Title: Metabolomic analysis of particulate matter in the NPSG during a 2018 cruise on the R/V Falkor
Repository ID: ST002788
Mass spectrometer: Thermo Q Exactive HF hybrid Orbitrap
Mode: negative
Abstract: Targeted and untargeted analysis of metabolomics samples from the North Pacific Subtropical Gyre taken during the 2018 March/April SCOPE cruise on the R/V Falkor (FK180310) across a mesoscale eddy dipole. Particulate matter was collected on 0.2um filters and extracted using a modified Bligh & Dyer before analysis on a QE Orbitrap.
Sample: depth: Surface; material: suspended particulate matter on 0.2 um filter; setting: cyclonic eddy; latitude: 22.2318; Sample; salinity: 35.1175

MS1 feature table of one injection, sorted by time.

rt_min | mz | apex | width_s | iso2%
3.37 | 119.034 | 1.3e5 | 28 | -
3.37 | 311.169 | 1.2e5 | 4 | -
3.39 | 229.108 | 1.9e5 | 56 | -
3.39 | 312.914 | 8.4e4 | 12 | -
3.39 | 124.998 | 7.3e4 | 7 | -
3.40 | 283.119 | 9.5e4 | 9 | -
3.40 | 239.140 | 8.4e4 | 5 | -
3.42 | 78.918 | 1.6e5 | 55 | -
3.42 | 349.187 | 9.3e4 | 16 | -
3.43 | 60.870 | 5.8e5 | 4 | -
3.43 | 150.921 | 3.0e5 | 15 | -
3.43 | 345.156 | 1.1e5 | 11 | -
3.45 | 124.051 | 2.6e5 | 11 | -
3.45 | 99.019 | 2.0e5 | 13 | -
3.45 | 146.071 | 1.6e5 | 8 | -
3.45 | 144.056 | 1.5e5 | 8 | -
3.45 | 134.071 | 1.5e5 | 11 | -
3.45 | 198.078 | 1.5e5 | 12 | -
3.45 | 83.049 | 1.3e5 | 40 | -
3.45 | 96.056 | 1.3e5 | 8 | -
3.45 | 275.150 | 1.3e5 | 12 | -
3.45 | 121.040 | 1.1e5 | 8 | -
3.46 | 247.119 | 1.2e5 | 33 | -
3.46 | 363.166 | 1.2e5 | 27 | -
3.46 | 124.001 | 1.1e5 | 6 | -
3.48 | 191.092 | 1.0e5 | 18 | -
3.49 | 60.973 | 1.7e5 | 20 | -
3.49 | 331.177 | 1.3e5 | 40 | -
3.49 | 350.870 | 1.0e5 | 6 | -
3.51 | 60.957 | 2.0e5 | 6 | -
3.51 | 305.124 | 1.0e5 | 4 | -
3.51 | 416.843 | 9.2e4 | 11 | -
3.52 | 61.007 | 2.0e5 | 32 | -
3.52 | 215.165 | 1.1e5 | 27 | -
3.52 | 261.135 | 1.0e5 | 27 | -
3.54 | 260.123 | 9.0e4 | 6 | -
3.54 | 137.939 | 8.4e4 | 10 | -
3.55 | 68.013 | 5.0e5 | 22 | -
3.55 | 92.024 | 4.9e5 | 6 | -
3.55 | 148.051 | 3.8e5 | 7 | -
3.55 | 138.066 | 2.5e5 | 16 | -
3.57 | 257.140 | 1.4e5 | 79 | -
3.58 | 61.027 | 2.3e5 | 12 | -
3.58 | 186.006 | 1.6e5 | 9 | -
3.58 | 243.087 | 1.5e5 | 21 | -
3.58 | 200.173 | 1.4e5 | 10 | -
3.58 | 227.092 | 1.2e5 | 9 | -
3.58 | 93.008 | 1.1e5 | 5 | -
3.58 | 117.054 | 8.5e4 | 6 | -
3.60 | 110.035 | 2.3e5 | 31 | -
3.62 | 235.082 | 1.1e5 | 25 | -
3.62 | 301.166 | 9.5e4 | 8 | -
3.62 | 199.061 | 8.7e4 | 7 | -
3.63 | 60.869 | 4.2e5 | 9 | -
3.63 | 189.113 | 1.3e5 | 18 | -
3.63 | 310.878 | 1.2e5 | 7 | -
3.63 | 227.201 | 1.1e5 | 12 | -
3.65 | 824.726 | 1.5e5 | 15 | -
3.65 | 405.213 | 1.1e5 | 17 | -
3.65 | 96.959 | 9.8e4 | 17 | -
3.66 | 157.086 | 1.2e5 | 60 | -
3.66 | 260.122 | 8.8e4 | 11 | -
3.68 | 123.055 | 4.4e5 | 10 | -
3.68 | 65.997 | 3.9e5 | 34 | -
3.68 | 227.335 | 1.9e5 | 45 | -
3.68 | 124.998 | 1.2e5 | 48 | -
3.68 | 239.140 | 1.1e5 | 6 | -
3.69 | 110.975 | 2.5e5 | 11 | -
3.71 | 339.904 | 4.4e5 | 68 | -
3.71 | 301.129 | 1.2e5 | 6 | -
3.71 | 157.015 | 1.0e5 | 19 | -
3.72 | 65.013 | 6.6e5 | 5 | -
3.72 | 82.029 | 4.9e5 | 14 | -
3.72 | 107.043 | 2.9e5 | 42 | -
3.72 | 107.024 | 2.6e5 | 16 | -
3.72 | 111.055 | 2.5e5 | 37 | -
3.72 | 124.051 | 2.2e5 | 20 | -
3.72 | 99.019 | 2.0e5 | 15 | -
3.72 | 108.019 | 1.7e5 | 20 | -
3.72 | 125.035 | 1.5e5 | 19 | -
3.72 | 97.040 | 1.3e5 | 11 | -
3.72 | 149.046 | 1.3e5 | 7 | -
3.72 | 124.001 | 1.3e5 | 37 | -
3.72 | 93.008 | 1.3e5 | 9 | -
3.72 | 151.039 | 1.0e5 | 28 | -
3.72 | 108.055 | 8.6e4 | 10 | -
3.74 | 219.175 | 4.6e5 | 478 | -
3.74 | 367.882 | 2.4e5 | 24 | -
3.74 | 119.034 | 1.3e5 | 17 | -
3.74 | 103.039 | 1.2e5 | 30 | -
3.74 | 331.140 | 8.4e4 | 9 | -
3.76 | 114.935 | 6.3e5 | 126 | -
3.76 | 319.140 | 7.3e4 | 9 | -
3.77 | 150.066 | 2.9e5 | 22 | -
3.77 | 285.135 | 1.1e5 | 13 | -
3.79 | 60.869 | 5.1e5 | 9 | -
3.79 | 120.056 | 3.8e5 | 4 | -
3.79 | 171.067 | 3.8e5 | 4 | -
3.79 | 133.051 | 2.4e5 | 18 | -
3.79 | 127.075 | 9.0e4 | 5 | -
